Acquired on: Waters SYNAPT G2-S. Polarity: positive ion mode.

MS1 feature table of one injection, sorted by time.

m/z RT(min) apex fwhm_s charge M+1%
250.607 8.76 2.4e2 2 - -
432.307 8.77 2.4e2 1 - -
464.270 8.78 3.0e2 2 - -
171.149 8.78 2.3e2 1 - -
414.298 8.78 2.2e2 2 - -
139.987 8.78 4.0e2 2 - -
534.328 8.78 3.6e2 1 - -
141.957 8.78 2.8e2 6 - -
126.971 8.80 3.0e2 2 - -
466.310 8.80 2.5e2 3 - -
448.298 8.80 2.2e2 1 - -
464.255 8.81 2.1e2 1 - -
555.243 8.81 4.4e2 1 - -
431.291 8.81 2.3e2 2 - -
72.937 8.81 2.5e2 2 - -
125.985 8.86 3.8e2 6 - -
98.960 8.86 3.9e2 7 - -
279.093 8.88 2.4e2 2 - -
498.278 8.88 2.8e2 3 - -
554.248 8.88 2.8e2 2 - -
172.975 8.88 2.3e2 1 - -
142.965 8.89 2.5e2 4 - -
226.178 8.89 2.4e2 1 - -
463.269 8.90 2.9e2 2 - -
516.297 8.90 2.3e2 3 - -
131.928 8.91 3.6e2 4 - -
538.276 8.92 2.8e2 1 - -
115.957 8.92 3.3e2 2 - -
102.012 8.92 2.5e2 1 - -
533.322 8.95 2.2e2 1 - -
136.061 8.96 2.2e2 1 - -
125.986 8.96 3.1e2 2 - -
142.965 8.97 2.2e2 5 - -
104.008 8.98 3.3e2 6 - -
279.090 8.99 3.8e2 1 - -
516.291 9.00 2.6e2 1 - -
139.986 9.00 3.2e2 2 - -
214.917 9.03 2.3e2 1 - -
104.010 9.03 2.2e2 1 - -
100.956 9.03 2.4e2 4 - -
